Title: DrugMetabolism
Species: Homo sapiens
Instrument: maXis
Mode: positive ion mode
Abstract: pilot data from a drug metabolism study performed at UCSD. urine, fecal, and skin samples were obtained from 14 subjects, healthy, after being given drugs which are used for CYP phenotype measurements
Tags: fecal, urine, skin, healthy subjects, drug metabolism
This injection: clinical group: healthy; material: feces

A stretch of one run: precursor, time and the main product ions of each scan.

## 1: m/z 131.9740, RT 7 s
Mass	Relative intensity
84.9351	66
84.9560	417
88.1087	50
90.8995	63
90.9469	122
97.0244	81
104.0023	122
108.9385	100
108.9549	75
112.9526	53
113.9401	56
113.9610	853
118.9382	141
120.0405	75
120.9850	75
122.0159	91
125.9591	75
131.9708	1000

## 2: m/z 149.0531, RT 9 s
Mass	Relative intensity
94.9823	596
105.0291	1000
122.0141	824
125.0019	368
126.9932	368
132.0000	509

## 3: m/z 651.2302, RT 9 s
Mass	Relative intensity
274.0694	63
337.1056	1000
338.1174	148
339.1063	50
362.9204	102
408.9936	41
494.8064	78
544.3536	54
549.0497	48
557.8024	44
569.0349	35
570.8216	52
573.4780	57
614.1309	35
622.0242	109
634.8704	74

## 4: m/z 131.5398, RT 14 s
Mass	Relative intensity
84.0629	393
84.9600	429
85.0224	322
87.0376	393
93.0629	518
102.0200	411
111.0235	715
114.0522	393
114.0874	1000
114.9675	411
116.0738	464
121.0123	482
129.0220	554

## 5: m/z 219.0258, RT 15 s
Mass	Relative intensity
110.0060	70
116.0624	87
138.0845	87
145.0490	82
146.0711	79
147.0098	70
148.0505	93
158.0848	115
160.0607	79
160.0894	138
162.0486	79
171.0949	73
172.0897	245
178.0900	70
183.0667	90
191.0475	113
200.0901	82
200.1218	76
201.0897	217
202.1103	82
202.1417	87
219.0249	1000

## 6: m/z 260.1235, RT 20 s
Mass	Relative intensity
99.0404	63
129.1009	58
132.0622	72
143.0239	55
144.0572	70
146.0626	53
154.9338	65
169.9680	77
190.9707	70
198.0777	55
199.1004	89
200.0924	58
213.1223	65
214.1133	60
224.0898	70
228.9813	67
243.0827	63
244.1182	219
250.0408	77
250.1159	80
258.0927	58
260.1235	1000

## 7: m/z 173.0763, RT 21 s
Mass	Relative intensity
83.0151	36
93.0652	57
102.9692	33
105.9321	59
113.0175	40
118.9372	50
123.9447	38
125.9884	40
126.1272	48
128.9460	46
130.0460	44
133.0277	59
136.0757	48
141.9972	46
142.9971	42
149.9563	42
150.0119	59
156.0617	115
159.9537	38
161.0221	90
163.0210	46
173.0773	1000

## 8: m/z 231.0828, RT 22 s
Mass	Relative intensity
86.0930	48
119.0167	55
144.0566	53
149.0675	50
154.9448	48
158.9704	38
172.0966	108
184.1012	41
191.0937	81
194.0813	48
201.0329	48
202.1448	69
207.0023	60
208.9954	48
212.0397	38
212.9722	43
215.1022	48
227.1004	50
229.0863	41
229.1162	72
231.0835	1000

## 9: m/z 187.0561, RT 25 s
Mass	Relative intensity
98.9792	53
99.9438	43
118.9387	31
127.0342	36
128.9440	29
136.9509	33
140.0659	34
142.0793	39
142.1198	45
146.9611	48
150.9538	27
151.0714	50
175.0279	65
175.0650	58
181.9487	129
187.0555	1000

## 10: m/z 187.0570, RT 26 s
Mass	Relative intensity
102.9687	75
105.9270	53
140.0436	119
141.0542	85
141.9564	122
145.9213	72
151.0722	63
170.0819	232
175.0128	97
177.0402	63
181.9511	119
187.0575	1000

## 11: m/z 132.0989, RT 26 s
Mass	Relative intensity
86.0713	69
86.0928	1000
88.0194	50
113.0550	57
120.0251	79
132.0994	697

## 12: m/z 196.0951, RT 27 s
Mass	Relative intensity
96.0388	203
101.0568	194
128.0661	73
136.0740	47
136.9271	43
143.9700	45
149.1069	49
154.9340	55
154.9702	45
172.9476	60
172.9767	70
174.9755	51
181.0489	40
196.0938	1000

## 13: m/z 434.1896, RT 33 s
Mass	Relative intensity
127.9560	89
191.1306	79
201.0732	112
240.1322	92
257.1201	92
289.1712	72
293.9409	69
305.1361	53
309.9757	69
334.3058	72
343.9498	99
347.1619	53
365.1303	56
382.0224	99
393.1975	76
394.1886	66
398.1230	66
417.1560	86
418.1002	56
434.1893	1000

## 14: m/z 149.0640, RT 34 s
Mass	Relative intensity
84.9523	763
105.0262	1000
130.0441	500
130.9967	658
131.9984	947
138.0215	737
146.0401	658

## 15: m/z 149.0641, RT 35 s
Mass	Relative intensity
105.0286	1000
127.0312	833
138.0433	583

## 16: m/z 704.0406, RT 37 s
Mass	Relative intensity
272.1232	46
337.6960	48
365.1328	48
392.0718	37
411.0496	31
444.8970	50
498.4200	33
515.3834	37
531.4775	50
561.5289	46
567.0435	33
583.0240	42
584.9382	31
643.9410	54
644.0119	1000
645.0220	148
646.0225	62
685.9818	40

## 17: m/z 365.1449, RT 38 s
Mass	Relative intensity
235.0413	800
266.9153	425
279.2191	925
286.9134	550
289.1227	400
294.0103	1000
310.1104	500
315.0861	525
321.0623	650
345.0510	425
363.1591	475

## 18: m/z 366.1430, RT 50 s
Mass	Relative intensity
146.0591	578
207.1062	511
238.9843	511
248.0572	645
260.0657	822
271.0394	889
287.0572	533
298.9970	511
310.0066	378
322.8472	467
350.3143	778
364.1289	667
366.1392	1000

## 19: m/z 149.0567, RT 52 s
Mass	Relative intensity
105.0278	240
105.9558	82
106.0344	51
122.0167	40
130.0018	53
131.9967	109
149.0586	1000

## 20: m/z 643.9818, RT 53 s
Mass	Relative intensity
149.0564	621
233.0772	459
326.2758	486
353.9611	432
356.1168	730
365.1368	864
379.8808	811
399.1328	1000
414.8768	757
434.9801	432
462.0221	568
474.9948	783
507.8578	621
550.9929	459
564.1337	432
594.7519	432
594.9897	648
596.7823	675
602.0365	486
606.6255	486
610.3139	459

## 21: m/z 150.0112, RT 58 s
Mass	Relative intensity
99.0005	234
105.0296	1000
106.0305	312
139.0528	442

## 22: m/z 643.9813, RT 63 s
Mass	Relative intensity
215.0278	700
276.0964	600
337.0947	1000
365.1379	450
431.1743	450
432.1418	575
464.8071	550
468.2498	450
520.9020	550
520.9941	500
524.5264	750
527.0735	400
539.8378	500
542.1078	475
545.3411	425
602.0233	425
603.8260	475

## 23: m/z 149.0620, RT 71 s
Mass	Relative intensity
108.0317	82
127.0054	42
130.0461	103
149.0582	1000

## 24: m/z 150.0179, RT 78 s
Mass	Relative intensity
84.9565	800
88.9440	555
89.0538	511
105.0296	1000
120.9803	489
146.0280	578
150.0140	911

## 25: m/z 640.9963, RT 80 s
Mass	Relative intensity
293.1352	636
313.1190	576
365.1377	697
371.0746	788
399.0441	939
402.8401	636
427.9854	879
438.0894	515
455.7429	576
462.6535	606
465.0025	606
472.9196	697
479.8479	788
487.7176	818
530.7940	515
552.7874	909
558.0942	697
603.2650	576
611.3219	1000
622.0234	485

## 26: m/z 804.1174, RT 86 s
Mass	Relative intensity
181.0838	60
183.0585	89
183.0975	1000
183.1611	62
318.8536	62
429.0934	68
450.0627	57
495.2162	65
501.0447	54
572.7103	80
615.7512	57
621.7830	113
622.0268	71
622.8153	54
626.8748	68
638.7892	48
644.0169	113
682.3359	71
686.8611	51
708.6942	48
718.5131	80
794.6224	60

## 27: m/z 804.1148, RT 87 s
Mass	Relative intensity
183.0983	1000
184.1037	130
185.1040	34
368.9549	41
440.8880	33
449.2711	48
485.9045	40
536.9487	44
571.9810	47
608.0600	42
610.8561	33
630.9656	41
644.0058	204
644.9947	45
646.8303	37
680.8552	37
705.9804	31

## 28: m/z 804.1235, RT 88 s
Mass	Relative intensity
183.0483	37
183.0983	1000
184.1005	112
267.1665	48
432.0733	42
463.1700	30
644.0126	101

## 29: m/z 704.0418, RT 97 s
Mass	Relative intensity
183.0957	32
357.0300	63
365.1370	135
366.9531	31
407.0712	36
423.1326	49
425.0875	34
463.3426	63
476.4746	49
529.7567	49
578.7211	41
644.0136	1000
645.0012	133
646.0142	61

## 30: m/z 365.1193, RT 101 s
Mass	Relative intensity
197.0417	455
200.0884	500
220.1145	1000
243.0299	386
263.0863	591
289.0345	500
293.1820	409
305.1335	568
313.0384	523
314.0059	455
321.1824	455
324.9626	682
333.9374	591
343.0580	364
347.0728	545

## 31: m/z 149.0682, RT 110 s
Mass	Relative intensity
98.9716	333
104.0075	231
105.0284	1000
125.0384	295
131.9256	231
131.9911	243

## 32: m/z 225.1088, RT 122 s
Mass	Relative intensity
149.0662	91
165.1636	74
166.1233	187
167.0458	96
180.0986	85
184.9702	108
204.0250	94
204.9608	54
210.1179	105
225.1107	1000

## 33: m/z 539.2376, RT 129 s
Mass	Relative intensity
235.0820	98
250.1095	101
327.6767	121
337.1027	363
338.1084	82
386.9711	114
404.2169	101
412.1396	82
466.8586	78
467.5022	98
474.7505	82
481.2206	105
483.1513	111
503.1417	91
505.1332	82
518.6859	82
533.2114	82
534.7138	85
536.1821	85
536.5955	101
537.2233	124
539.2300	1000

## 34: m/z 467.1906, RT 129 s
Mass	Relative intensity
197.0338	72
210.1366	82
218.0746	82
219.0016	123
229.0469	89
287.1220	96
288.0547	75
310.0284	106
340.1276	75
355.0948	110
365.0812	89
371.7848	89
373.1612	79
390.8409	86
419.1772	79
420.0022	89
435.8891	116
437.0173	75
437.8636	92
443.0175	96
460.2380	96
467.1936	1000

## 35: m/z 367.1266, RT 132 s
Mass	Relative intensity
84.0736	55
101.0551	55
145.0837	74
154.0612	60
169.0716	60
205.1243	76
233.0687	63
234.0508	57
248.0623	71
264.1620	71
266.9237	52
277.0937	95
280.1315	55
283.1171	84
295.1140	57
314.9893	93
321.1238	373
324.1524	57
331.1171	63
332.0793	93
335.9961	117
365.1378	1000

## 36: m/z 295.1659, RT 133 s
Mass	Relative intensity
130.0778	46
136.0750	91
143.0946	59
175.0576	44
193.0457	57
195.1103	129
202.1130	67
216.9502	46
219.1166	51
229.1363	44
231.0576	113
238.9875	57
245.1433	44
251.0879	51
254.0503	59
255.7497	69
259.0033	48
263.9202	51
277.0742	46
277.1495	55
286.0565	55
295.1675	1000

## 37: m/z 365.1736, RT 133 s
Mass	Relative intensity
81.0276	225
127.0740	138
130.0888	159
173.0494	167
180.9868	210
200.0753	167
202.1843	246
207.1135	159
229.1229	145
238.1492	196
249.1250	188
259.0628	152
284.0091	145
309.0769	145
326.0343	145
340.1515	196
345.1847	217
347.1783	261
348.1702	145
348.3195	188
363.1795	210
365.1745	1000

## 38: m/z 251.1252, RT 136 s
Mass	Relative intensity
151.0343	63
156.0568	51
157.0762	119
192.0583	76
195.0798	66
204.9781	63
212.1040	73
215.0213	63
222.0773	71
229.1309	71
234.9472	83
251.1248	1000

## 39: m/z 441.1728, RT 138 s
Mass	Relative intensity
120.0641	76
164.0387	46
169.0117	81
189.0912	63
221.0844	48
284.0970	50
293.1154	50
321.0310	68
328.1313	81
329.0313	100
350.0962	89
374.9505	61
376.0767	65
376.8931	54
398.6837	91
407.0216	52
410.1310	54
421.3202	59
423.0940	68
423.1926	57
439.2638	57
441.1706	1000

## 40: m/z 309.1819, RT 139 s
Mass	Relative intensity
86.0913	131
145.0261	53
175.0404	86
181.0501	51
186.1185	78
189.0690	64
202.9081	51
216.1137	64
222.1138	58
228.0955	55
251.1014	62
252.0662	53
263.0827	69
272.0348	86
287.0900	55
289.0718	55
291.1541	60
296.0863	73
304.2001	62
307.1220	80
307.1561	100
309.1793	1000

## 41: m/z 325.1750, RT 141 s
Mass	Relative intensity
83.0432	107
88.0348	93
116.0633	77
173.0788	87
180.0931	83
209.1033	120
232.0788	83
236.9481	73
241.0707	80
244.0786	130
254.1248	117
258.9149	73
261.1077	120
277.0520	97
278.1337	73
282.9972	77
289.0202	87
305.1064	77
306.2371	73
307.1136	80
310.8268	183
325.1759	1000

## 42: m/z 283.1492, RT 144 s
Mass	Relative intensity
86.0966	53
98.9803	34
132.0765	34
148.0581	48
149.0797	32
154.9346	37
183.0342	42
207.0481	48
217.0968	30
220.0592	49
221.1124	39
235.0525	48
242.1582	37
251.0916	41
252.0521	34
256.0658	30
265.1437	97
267.1586	30
267.1880	60
281.1383	58
283.1517	1000

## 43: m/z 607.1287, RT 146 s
Mass	Relative intensity
129.0562	45
136.0728	45
167.1090	32
197.0166	36
199.0788	36
209.0775	35
220.0667	32
279.0168	35
337.1046	1000
338.1091	236
433.6732	34
472.0175	53
480.1696	42
491.6641	46
495.7282	35
504.5836	42
516.2106	35
531.0818	39
569.1512	36
604.2815	45
605.2075	111
605.3391	34

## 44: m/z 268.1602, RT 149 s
Mass	Relative intensity
139.9748	487
150.0936	410
153.0862	410
156.0305	744
177.0923	564
205.0860	924
209.1129	487
215.0727	974
216.0744	513
223.1406	590
224.1328	590
233.1649	436
237.1041	539
244.9536	539
249.0033	1000
249.1412	462
250.1043	666

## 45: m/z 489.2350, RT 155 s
Mass	Relative intensity
178.0526	49
185.0770	56
201.0457	74
217.0760	46
219.0779	49
251.0912	49
285.1262	51
297.1030	58
298.1176	74
310.1491	46
314.1870	51
317.1766	51
352.1592	61
373.0630	49
412.1768	66
419.2305	61
436.0958	63
471.2301	83
472.2068	54
486.2194	81
487.2119	80
489.2340	1000

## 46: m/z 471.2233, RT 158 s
Mass	Relative intensity
188.0712	210
197.1081	314
219.0635	323
223.0813	355
236.0590	258
242.1480	210
255.1029	605
262.1125	331
273.0292	250
290.0835	234
297.1149	718
314.1434	250
316.1252	274
320.1055	210
325.1982	258
350.1722	355
402.0547	298
413.1772	210
414.1894	605
456.2144	403
469.3793	363
471.2224	1000

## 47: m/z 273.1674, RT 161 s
Mass	Relative intensity
109.0975	79
120.0801	68
124.0496	92
147.1158	76
149.1315	60
165.0940	68
180.1027	100
187.9434	66
209.1063	60
211.0370	94
211.1042	45
212.0792	45
227.1611	68
234.9901	68
237.1405	55
250.1246	102
251.0262	66
254.1699	87
254.2467	50
273.1662	1000

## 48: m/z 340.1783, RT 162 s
Mass	Relative intensity
163.0723	260
203.0233	65
207.0744	60
214.0883	65
215.1495	72
223.1804	58
241.0733	55
247.0935	60
260.1446	58
267.1722	60
278.1355	62
303.1082	67
305.0937	58
321.1720	67
323.1060	60
323.1537	65
327.0706	65
332.1524	60
337.1068	67
337.6681	70
338.1083	1000
340.1816	863

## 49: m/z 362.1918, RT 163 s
Mass	Relative intensity
99.0879	40
125.0595	34
133.0874	61
151.0045	34
163.0697	66
165.0882	35
234.1041	36
243.0257	38
246.9922	40
262.0667	45
276.0772	34
286.1222	34
292.0706	31
301.1453	38
306.1477	45
315.0935	39
322.9769	50
323.1440	31
325.1038	35
353.0609	55
360.1837	51
362.1901	1000

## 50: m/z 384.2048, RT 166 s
Mass	Relative intensity
89.0568	24
166.0901	42
175.1176	25
180.0982	31
199.0748	28
210.1159	46
219.0186	32
220.1022	22
222.1076	22
227.1120	25
263.1266	26
304.1501	23
317.0518	35
342.0255	23
352.2068	22
373.7160	89
376.1613	26
381.6923	82
382.1198	24
382.1731	26
382.1997	62
384.2059	1000

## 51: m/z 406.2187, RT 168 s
Mass	Relative intensity
89.0563	36
133.0824	26
144.0731	21
145.0746	27
166.0886	68
177.1144	25
193.1040	26
206.1181	23
217.9960	23
232.8240	31
239.1425	25
241.0762	23
243.1215	23
263.0671	29
359.6953	36
373.7215	26
374.2133	25
374.8506	25
385.2008	41
403.7089	51
404.1986	64
406.2155	1000

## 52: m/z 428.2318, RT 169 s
Mass	Relative intensity
133.0843	37
144.0744	27
166.0887	54
209.0849	32
213.0690	33
233.0688	32
234.1225	29
248.1187	29
254.1406	27
276.1548	28
295.1848	35
324.9024	29
333.0908	30
347.1800	40
384.9998	28
404.7256	31
417.2398	42
425.2265	30
425.2667	49
425.7293	84
426.2203	28
428.2314	1000

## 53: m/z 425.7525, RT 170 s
Mass	Relative intensity
133.0845	1000
144.0743	170
166.0862	363
168.0981	132
177.1081	179
199.1207	203
218.1136	137
225.0646	146
241.0426	151
243.1110	160
248.0376	184
259.0921	170
262.1294	132
275.1718	151
305.1833	146
316.0569	151
335.1707	132
391.1538	189
417.2392	377
423.1642	170
423.2261	222
424.1805	193

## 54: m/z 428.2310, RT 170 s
Mass	Relative intensity
89.0532	94
98.0579	63
102.0634	97
149.0591	60
155.0964	66
163.0822	87
166.0864	71
176.1465	81
180.1041	110
186.1135	76
217.0244	68
227.0993	73
229.1102	81
232.0683	60
245.0429	68
279.1046	102
299.6935	68
352.1331	76
425.1959	87
425.3704	76
425.7293	110
428.2303	1000

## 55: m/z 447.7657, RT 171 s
Mass	Relative intensity
80.0505	192
89.0557	588
133.0854	1000
144.0795	165
145.0603	181
166.0906	357
177.1171	181
187.1102	154
188.1022	291
277.0994	154
319.1857	159
323.0418	165
327.9424	192
338.1584	159
345.1135	192
367.1319	159
382.0762	181
387.0707	154
399.1279	209
439.2445	165
440.2627	258
445.2245	165

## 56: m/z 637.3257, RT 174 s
Mass	Relative intensity
95.0479	75
117.0663	60
227.1610	60
229.0969	65
270.1524	62
286.1718	71
295.0956	105
343.1705	131
344.1484	77
344.1782	155
351.1872	60
462.1295	90
469.2577	194
512.2402	129
543.6218	62
594.1294	62
602.0410	62
607.7427	73
622.0751	69
635.2250	62
635.3121	114
637.3228	1000

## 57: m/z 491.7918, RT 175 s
Mass	Relative intensity
89.0541	1000
151.0635	242
166.0855	352
173.1118	219
175.0699	219
177.1145	211
188.1044	383
196.1280	258
199.1355	328
210.1206	367
221.1400	383
277.0896	273
279.1538	320
290.1949	211
340.1221	227
427.1723	203
429.2434	203
448.0471	219
478.2445	234
483.2739	406
483.7951	344
489.3029	273

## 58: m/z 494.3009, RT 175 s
Mass	Relative intensity
89.0558	401
133.0820	291
155.0960	198
160.9835	111
175.0943	141
175.1264	95
177.1132	406
178.9973	123
197.0047	182
199.1278	152
221.1346	167
233.0714	213
267.0545	954
276.1513	103
285.0190	437
285.0647	697
301.0988	193
303.0315	1000
304.0316	447
305.0239	247
311.0728	157
459.1337	776

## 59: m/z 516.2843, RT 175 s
Mass	Relative intensity
89.0572	51
149.0579	70
156.1723	33
160.9900	45
166.0937	89
188.1062	38
211.0986	33
233.0760	37
276.0974	33
293.1850	30
306.1716	45
307.1483	48
309.1693	65
326.1317	34
390.6946	32
499.2845	39
505.3028	32
513.2765	236
513.7870	62
514.2156	33
514.2723	89
516.2852	1000

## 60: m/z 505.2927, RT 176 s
Mass	Relative intensity
89.0567	100
133.0831	159
144.0745	103
160.9913	50
177.1144	116
178.9995	83
188.1010	115
215.0219	118
233.0749	100
234.0879	62
249.0393	82
267.0497	191
269.0580	49
285.0641	188
293.1883	49
295.0511	813
296.0568	73
297.0532	64
313.0622	1000
314.0627	124
459.1366	106
460.1367	62

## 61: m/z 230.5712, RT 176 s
Mass	Relative intensity
105.0300	1000
106.0345	169
145.0142	58
149.0580	207
150.0613	270
160.9889	107
161.9950	48
163.0247	198
179.0014	372
181.0365	144
197.0121	590
198.0140	93
207.0526	179
208.0597	42
209.0569	34
214.9934	35
215.0216	436
216.0286	72
218.0027	33
225.0683	112

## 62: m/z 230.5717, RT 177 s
Mass	Relative intensity
105.0303	1000
106.0315	70
123.0404	31
145.0149	85
149.0561	234
150.0601	208
160.9615	32
160.9882	96
163.0060	39
163.0293	148
178.9959	46
181.0375	188
189.1123	35
197.0104	355
198.0134	45
200.0596	39
207.0494	120
212.1105	59
215.0218	200
220.0185	43
223.7831	35
225.0608	54

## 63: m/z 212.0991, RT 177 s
Mass	Relative intensity
105.0296	261
149.0574	1000
150.0608	100
